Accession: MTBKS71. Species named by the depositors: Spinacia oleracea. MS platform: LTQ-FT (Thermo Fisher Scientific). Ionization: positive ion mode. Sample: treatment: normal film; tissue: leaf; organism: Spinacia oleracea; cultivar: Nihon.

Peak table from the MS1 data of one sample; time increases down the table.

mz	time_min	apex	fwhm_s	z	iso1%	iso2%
921.391	47.41	9.3e3	38	-	-	-
394.892	47.41	7.9e3	9	-	-	-
1072.573	47.44	1.2e4	23	-	-	-
1071.571	47.44	1.1e4	17	3	165	-
1072.905	47.44	1.0e4	19	-	-	-
691.037	47.47	1.3e4	19	-	-	-
614.254	47.47	1.2e4	25	-	-	-
236.184	47.50	1.8e4	10	-	-	-
551.855	47.50	8.6e3	23	-	-	-
691.059	47.53	1.3e4	14	-	-	-
350.117	47.60	2.0e4	67	-	-	-
695.467	47.63	8.1e3	53	-	-	-
691.023	47.66	1.4e4	9	-	-	-
789.735	47.73	1.1e4	9	-	-	-
552.817	47.73	9.8e3	21	-	-	-
353.269	47.76	1.3e4	9	-	-	-
394.892	47.76	9.2e3	25	-	-	-
502.589	47.76	8.8e3	38	-	-	-
647.545	47.76	7.9e3	9	-	-	-
308.001	47.82	2.1e4	11	-	-	-
425.266	47.92	8.2e3	38	-	-	-
1185.172	47.98	1.1e4	55	-	-	-
1105.639	47.98	7.9e3	11	-	-	-
691.037	48.01	1.2e4	13	-	-	-
1183.668	48.07	2.2e4	59	-	-	-
308.001	48.07	2.0e4	11	1	22	101
691.027	48.07	1.9e4	15	-	-	-
614.248	48.07	1.6e4	15	-	-	-
552.828	48.07	1.6e4	28	-	-	-
789.749	48.07	1.4e4	19	-	-	-
502.569	48.07	1.2e4	25	-	-	-
425.251	48.07	1.1e4	15	-	-	-
1105.621	48.07	1.0e4	9	-	-	-
790.116	48.07	7.6e3	22	-	-	-
552.822	48.10	1.3e4	13	-	-	-
789.738	48.10	1.2e4	13	-	-	-
394.877	48.10	1.1e4	20	-	-	-
921.359	48.10	1.0e4	13	-	-	-
460.688	48.10	1.0e4	15	-	-	-
1382.011	48.10	9.6e3	15	-	-	-
381.036	48.10	9.2e3	130	-	-	-
814.634	48.10	8.2e3	73	-	-	-
308.001	48.16	2.6e4	7	1	17	-
1184.671	48.16	1.9e4	59	-	-	-
789.446	48.16	9.1e3	15	-	-	-
460.695	48.16	8.0e3	29	-	-	-
236.184	48.19	2.0e4	43	-	-	-
1041.783	48.19	8.6e3	40	1	77	-
748.484	48.19	7.7e3	36	-	-	-
831.576	48.23	2.6e4	46	1	56	-
583.416	48.23	1.4e4	20	1	49	29
460.700	48.23	1.1e4	14	-	-	-
921.380	48.23	9.4e3	12	-	-	-
766.540	48.25	2.5e4	52	1	22	-
614.277	48.25	1.6e4	7	-	-	-
1123.545	48.25	1.5e4	34	-	-	-
292.726	48.25	1.2e4	16	-	-	-
502.596	48.25	9.9e3	16	-	-	-
195.154	48.25	9.7e3	11	3	39	-
730.499	48.25	8.8e3	38	-	-	-
599.411	48.25	8.7e3	12	1	43	53
585.438	48.28	2.1e4	36	1	38	-
785.462	48.28	1.8e4	59	1	58	19
789.764	48.28	1.4e4	39	-	-	-
818.563	48.28	1.3e4	40	-	-	-
1382.041	48.28	9.9e3	16	-	-	-
758.572	48.31	2.1e4	175	1	50	-
236.184	48.31	1.9e4	16	-	-	-
567.442	48.31	1.6e4	31	1	39	-
806.544	48.31	1.2e4	38	1	51	-
335.259	48.31	9.4e3	29	-	-	-
394.885	48.31	8.4e3	46	-	-	-
691.016	48.31	7.8e3	27	-	-	-
309.998	48.34	2.3e4	37	-	-	-
729.496	48.34	1.7e4	33	-	-	-
1100.906	48.34	1.3e4	22	1	59	32
460.708	48.34	8.9e3	29	-	-	-
757.559	48.34	8.4e3	123	-	-	-
769.489	48.37	2.7e4	61	1	51	-
747.481	48.37	1.3e4	42	-	-	-
886.559	48.37	1.2e4	46	1	35	-
353.269	48.37	1.1e4	11	-	-	-
502.583	48.37	1.1e4	39	-	-	-
378.030	48.37	7.7e3	46	-	-	-
614.267	48.40	1.7e4	39	-	-	-
1124.537	48.40	1.7e4	46	1	77	-
552.837	48.40	1.6e4	31	-	-	-
394.889	48.40	1.2e4	27	-	-	-
425.264	48.40	9.6e3	18	-	-	-
909.559	48.40	7.9e3	31	1	64	-
817.560	48.43	2.3e4	44	-	-	-
749.513	48.43	2.3e4	44	-	-	-
292.726	48.43	1.1e4	16	2	32	-
1184.170	48.46	2.7e4	61	-	-	-
1122.541	48.46	1.8e4	40	-	-	-
1096.619	48.46	1.6e4	50	1	67	28
691.070	48.49	1.5e4	13	-	-	-
789.779	48.49	1.4e4	25	-	-	-
552.858	48.49	1.3e4	15	-	-	-
425.277	48.49	1.1e4	13	-	-	-
1105.675	48.49	9.4e3	17	-	-	-
460.716	48.49	8.9e3	18	-	-	-
1126.534	48.49	8.6e3	40	1	61	-
308.001	48.52	2.6e4	41	-	-	-
614.275	48.52	1.7e4	9	-	-	-
921.391	48.52	9.9e3	43	-	-	-
502.589	48.52	9.5e3	15	-	-	-
425.271	48.52	9.5e3	13	-	-	-
425.261	48.55	1.2e4	6	-	-	-
786.603	48.55	9.9e3	72	-	-	-
394.884	48.59	1.3e4	19	-	-	-
789.755	48.62	1.4e4	34	-	-	-
1105.643	48.62	1.2e4	35	-	-	-
1382.038	48.62	9.1e3	15	-	-	-
368.557	48.62	8.8e3	11	-	-	-
236.184	48.65	2.0e4	23	-	-	-
614.260	48.65	1.8e4	40	-	-	-
691.040	48.65	1.7e4	21	-	-	-
552.833	48.65	1.4e4	13	-	-	-
460.695	48.65	1.2e4	11	-	-	-
502.576	48.65	1.1e4	11	-	-	-
425.258	48.65	1.1e4	9	-	-	-
921.375	48.65	1.0e4	13	-	-	-
460.700	48.68	9.4e3	41	-	-	-
368.562	48.68	8.1e3	23	-	-	-
425.262	48.74	9.0e3	25	-	-	-
614.286	48.84	1.5e4	13	-	-	-
522.357	48.87	2.2e4	53	-	-	-
691.070	48.87	1.4e4	15	-	-	-
425.277	48.87	8.8e3	10	-	-	-
812.419	48.87	8.8e3	32	-	-	-
497.344	48.97	1.6e4	53	-	-	-
614.259	49.00	1.4e4	11	-	-	-
236.184	49.03	2.0e4	25	-	-	-
350.117	49.03	1.7e4	87	-	-	-
691.052	49.03	1.7e4	27	-	-	-
1105.668	49.03	1.4e4	11	-	-	-
552.845	49.03	1.2e4	27	-	-	-
551.353	49.03	9.9e3	74	2	76	-
394.892	49.03	9.7e3	8	-	-	-
460.707	49.03	9.4e3	19	-	-	-
502.588	49.03	9.2e3	15	-	-	-
309.998	49.09	2.5e4	25	-	-	-
614.248	49.16	1.2e4	11	-	-	-
691.060	49.19	1.5e4	27	-	-	-
614.284	49.19	1.4e4	19	-	-	-
552.857	49.19	1.2e4	21	-	-	-
394.898	49.19	9.2e3	21	-	-	-
502.598	49.19	9.1e3	17	-	-	-
425.278	49.19	8.7e3	17	-	-	-
311.995	49.22	8.1e3	15	-	-	-
460.717	49.22	7.7e3	17	-	-	-
691.072	49.25	1.5e4	8	-	-	-
552.863	49.25	1.1e4	13	-	-	-
921.419	49.25	8.9e3	10	-	-	-
425.283	49.25	8.5e3	8	-	-	-
394.902	49.25	8.4e3	8	-	-	-
1382.095	49.25	8.4e3	15	-	-	-
409.274	49.25	8.3e3	14	1	39	-
614.273	49.38	1.3e4	8	-	-	-
552.847	49.38	1.1e4	12	-	-	-
789.741	49.48	9.2e3	8	-	-	-
552.824	49.48	8.1e3	12	-	-	-
614.245	49.51	1.0e4	12	-	-	-
552.836	49.51	7.6e3	33	-	-	-
1066.236	49.54	1.4e4	15	3	150	-
236.184	49.57	2.0e4	21	-	-	-
308.001	49.64	2.0e4	8	-	-	-
789.787	49.64	1.1e4	23	-	-	-
614.272	49.67	1.3e4	13	-	-	-
789.769	49.67	1.0e4	10	-	-	-
633.417	49.67	9.5e3	25	-	-	-
691.067	49.70	1.4e4	23	-	-	-
614.284	49.70	1.4e4	21	-	-	-
552.864	49.70	1.0e4	19	-	-	-
617.421	49.70	8.6e3	33	-	-	-
394.901	49.70	7.8e3	17	-	-	-
615.406	49.73	2.4e4	31	1	44	-
463.131	49.73	9.9e3	12	-	-	-
1382.085	49.73	8.1e3	19	-	-	-
308.001	49.77	2.3e4	12	-	-	-
599.411	49.80	1.7e4	37	1	36	-
460.710	49.83	7.6e3	46	-	-	-
309.998	49.86	2.1e4	16	-	-	-
236.184	49.86	1.7e4	8	-	-	-
381.036	49.86	7.7e3	56	-	-	-
691.041	49.93	1.2e4	21	-	-	-
1105.651	49.96	9.7e3	29	-	-	-
350.117	50.03	1.6e4	36	-	-	-
614.275	50.06	1.3e4	19	-	-	-
236.184	50.09	2.0e4	23	-	-	-
691.051	50.09	1.5e4	28	-	-	-
789.771	50.09	1.2e4	32	-	-	-
921.396	50.09	8.5e3	22	-	-	-
425.270	50.09	8.5e3	29	-	-	-
394.893	50.09	8.2e3	15	-	-	-
502.584	50.12	9.5e3	19	-	-	-
308.001	50.22	2.5e4	23	-	-	-
583.416	50.25	8.8e3	13	1	60	-
309.998	50.28	2.3e4	22	-	-	-
614.257	50.28	1.5e4	15	-	-	-
789.752	50.28	1.2e4	15	-	-	-
308.001	50.31	2.8e4	11	-	-	-
691.036	50.31	1.6e4	16	-	-	-
552.835	50.31	1.4e4	16	-	-	-
394.882	50.31	1.0e4	18	-	-	-
425.258	50.31	9.8e3	16	-	-	-
1105.642	50.31	9.6e3	17	-	-	-
460.697	50.31	9.0e3	44	-	-	-
614.266	50.37	1.6e4	11	-	-	-
541.283	50.37	1.0e4	38	-	-	-
394.888	50.37	9.5e3	13	-	-	-
425.263	50.37	9.0e3	11	-	-	-
460.705	50.37	8.3e3	11	-	-	-
921.376	50.40	9.1e3	18	-	-	-
311.995	50.43	1.0e4	53	-	-	-
502.576	50.43	9.1e3	20	-	-	-
1254.539	50.46	9.3e3	63	-	-	-
350.117	50.49	1.8e4	44	1	19	-
425.241	50.49	1.2e4	9	-	-	-
921.337	50.49	1.1e4	12	-	-	-
460.678	50.49	9.8e3	14	-	-	-
691.009	50.52	2.0e4	9	-	-	-
614.233	50.52	2.0e4	14	-	-	-
552.812	50.52	1.7e4	14	-	-	-
789.721	50.52	1.7e4	9	-	-	-
756.556	50.52	1.5e4	190	-	-	-
502.558	50.52	1.2e4	10	-	-	-
1381.946	50.52	1.1e4	23	1	67	34
1486.009	50.52	1.0e4	40	-	-	-
885.795	50.52	8.9e3	9	-	-	-
1121.646	50.52	8.2e3	23	1	81	-
1100.899	50.52	7.9e3	9	1	91	-
189.017	50.52	7.7e3	46	-	-	-
609.267	50.54	1.6e4	40	1	37	-
1083.690	50.54	1.5e4	241	1	66	29
618.430	50.54	1.4e4	12	-	-	-
552.821	50.54	1.3e4	16	-	-	-
921.359	50.54	1.2e4	14	-	-	-
1382.006	50.54	1.2e4	14	-	-	-
1105.622	50.54	1.1e4	14	-	-	-
601.427	50.54	1.0e4	12	-	-	-
607.267	50.54	9.7e3	65	1	41	-
394.872	50.54	9.3e3	16	-	-	-
790.695	50.54	8.9e3	22	1	41	-
378.030	50.54	8.8e3	31	-	-	-
394.878	50.54	8.6e3	18	-	-	-
502.564	50.54	8.1e3	14	-	-	-
460.681	50.54	7.9e3	14	-	-	-
425.251	50.54	7.9e3	10	-	-	-
425.244	50.54	7.8e3	12	-	-	-
203.098	50.54	7.6e3	18	3	34	-
894.758	50.57	2.5e4	180	1	69	-
1105.671	50.57	1.6e4	14	-	-	-
877.730	50.57	1.4e4	167	1	49	-
1253.535	50.57	1.1e4	73	-	-	-
716.231	50.57	8.8e3	16	-	-	-
614.277	50.60	1.8e4	17	-	-	-
394.896	50.60	1.2e4	13	-	-	-
1200.769	50.60	7.8e3	103	-	-	-
702.215	50.63	2.1e4	22	1	49	33
614.255	50.66	1.3e4	34	-	-	-
667.178	50.66	7.7e3	22	1	44	-
540.948	50.70	2.6e4	135	-	-	-
1218.781	50.70	8.7e3	147	-	-	-
614.267	50.73	1.3e4	21	-	-	-
1105.663	50.73	1.3e4	15	-	-	-
1382.056	50.73	9.0e3	15	-	-	-
921.393	50.76	9.5e3	36	-	-	-
394.888	50.79	8.2e3	19	-	-	-
425.246	50.85	8.4e3	13	-	-	-
236.184	50.98	1.8e4	11	-	-	-
614.244	51.01	1.4e4	13	-	-	-
552.824	51.01	1.3e4	13	-	-	-
789.741	51.01	1.1e4	6	-	-	-
502.570	51.01	9.7e3	13	-	-	-
394.877	51.01	9.6e3	9	-	-	-
425.252	51.01	9.0e3	8	-	-	-
460.689	51.01	8.4e3	9	-	-	-
691.020	51.04	1.3e4	21	-	-	-
311.995	51.04	9.8e3	40	-	-	-
601.427	51.08	1.4e4	13	1	45	-
552.854	51.08	1.0e4	11	-	-	-
617.422	51.11	1.4e4	14	-	-	-
552.842	51.11	1.2e4	17	-	-	-
618.430	51.11	1.1e4	14	-	-	-
502.577	51.13	8.7e3	19	-	-	-
460.698	51.13	8.6e3	15	-	-	-
921.379	51.16	9.1e3	15	-	-	-
394.887	51.16	8.9e3	13	-	-	-
425.262	51.16	8.4e3	15	-	-	-
614.259	51.19	1.4e4	15	-	-	-
552.834	51.19	1.2e4	22	-	-	-
202.435	51.19	1.2e4	8	-	-	-
789.756	51.19	1.1e4	19	-	-	-
460.701	51.22	7.9e3	14	-	-	-
502.583	51.22	7.8e3	17	-	-	-
308.001	51.24	3.0e4	23	1	15	-
691.039	51.24	1.5e4	15	-	-	-
1105.643	51.24	9.9e3	17	-	-	-
841.467	51.30	8.9e3	21	1	56	-
460.707	51.30	8.6e3	20	-	-	-
303.646	51.33	1.9e4	13	2	27	-
691.011	51.35	1.7e4	10	-	-	-
202.435	51.35	1.6e4	16	3	40	-
614.236	51.35	1.6e4	10	-	-	-
552.815	51.35	1.4e4	10	-	-	-
1213.582	51.35	1.0e4	16	1	70	-
732.564	51.35	1.0e4	23	-	-	-
425.241	51.35	8.5e3	11	-	-	-
460.678	51.35	7.9e3	13	-	-	-
303.651	51.35	7.7e3	20	2	30	-
607.277	51.38	2.7e4	25	1	42	-
1215.569	51.38	1.8e4	23	1	77	38
394.875	51.38	1.1e4	18	-	-	-
502.571	51.38	1.1e4	13	-	-	-
460.686	51.38	1.1e4	27	-	-	-
425.255	51.38	1.0e4	21	-	-	-
726.362	51.38	8.3e3	27	-	-	-
614.245	51.41	1.7e4	11	-	-	-
691.023	51.41	1.7e4	35	-	-	-
552.822	51.41	1.6e4	29	-	-	-
502.564	51.44	9.9e3	15	-	-	-
425.249	51.44	9.5e3	25	-	-	-
541.282	51.44	8.6e3	24	3	60	-
619.438	51.46	1.6e4	19	1	50	-
690.995	51.46	1.2e4	8	-	-	-
789.706	51.46	9.2e3	8	-	-	-
789.734	51.49	1.4e4	18	-	-	-
921.352	51.49	1.0e4	28	-	-	-
601.427	51.52	1.5e4	15	1	40	-
552.834	51.52	1.4e4	16	-	-	-
502.576	51.52	1.1e4	12	-	-	-
425.260	51.52	1.1e4	16	-	-	-
691.035	51.55	1.7e4	14	-	-	-
614.255	51.55	1.7e4	21	-	-	-
789.751	51.55	1.4e4	25	-	-	-
618.430	51.55	8.4e3	22	-	-	-
898.556	51.57	1.0e4	14	1	50	-
617.421	51.57	1.0e4	21	1	37	-
368.549	51.57	7.7e3	23	-	-	-
502.569	51.69	1.1e4	19	-	-	-
811.920	51.72	1.6e4	125	-	-	-
236.184	51.75	2.2e4	49	1	9	-
691.046	51.75	1.1e4	18	-	-	-
614.264	51.75	1.1e4	20	-	-	-
541.283	51.78	8.4e3	36	-	-	-
394.879	51.78	7.8e3	21	-	-	-
775.538	51.85	1.6e4	19	1	44	-
552.845	51.91	1.0e4	17	-	-	-
792.565	51.94	2.8e4	20	1	50	15
757.527	51.94	1.2e4	19	-	-	-
1383.814	51.94	8.1e3	20	1	98	43
691.066	52.00	1.0e4	9	-	-	-
789.788	52.00	8.8e3	15	-	-	-
887.562	52.03	8.2e3	73	-	-	-
691.039	52.06	1.4e4	15	-	-	-
789.756	52.06	1.1e4	15	-	-	-
394.882	52.06	1.0e4	15	-	-	-
1382.029	52.06	9.2e3	15	-	-	-
614.266	52.10	1.3e4	26	-	-	-
236.184	52.13	2.0e4	11	-	-	-
552.837	52.13	1.0e4	11	-	-	-
1488.020	52.13	7.9e3	157	-	-	-
614.253	52.19	1.4e4	15	-	-	-
425.257	52.19	8.9e3	29	-	-	-
460.694	52.19	8.5e3	19	-	-	-
552.828	52.22	1.1e4	46	-	-	-
789.740	52.22	1.0e4	15	-	-	-
585.453	52.22	9.0e3	23	-	-	-
502.570	52.22	8.5e3	15	-	-	-
1105.612	52.26	7.7e3	29	-	-	-
425.252	52.26	7.6e3	10	-	-	-
1088.641	52.32	2.1e4	27	1	68	23
236.184	52.32	2.0e4	15	-	-	-
690.999	52.32	1.1e4	13	-	-	-
1093.596	52.32	1.0e4	23	1	46	-
1106.673	52.32	9.7e3	170	-	-	-
614.239	52.35	1.2e4	25	-	-	-
691.016	52.35	1.1e4	21	-	-	-
552.813	52.35	1.1e4	10	-	-	-
460.679	52.35	8.9e3	52	-	-	-
394.869	52.35	7.9e3	19	-	-	-
1105.627	52.45	7.6e3	34	-	-	-
425.250	52.51	7.8e3	15	-	-	-
1382.013	52.51	7.7e3	25	-	-	-
552.820	52.54	8.3e3	32	-	-	-
308.001	52.57	3.0e4	15	-	-	-
236.184	52.57	2.0e4	13	-	-	-
1124.626	52.60	1.5e4	278	-	-	-
607.257	52.64	1.7e4	11	1	36	-
691.009	52.64	1.6e4	19	-	-	-
1381.972	52.64	1.0e4	13	-	-	-
502.557	52.64	1.0e4	17	-	-	-
394.871	52.64	9.3e3	42	-	-	-
425.242	52.64	9.0e3	19	-	-	-
921.337	52.64	8.8e3	38	-	-	-
554.177	52.67	1.4e4	12	1	36	-
394.877	52.67	8.3e3	13	-	-	-
956.633	52.70	1.2e4	23	1	51	-
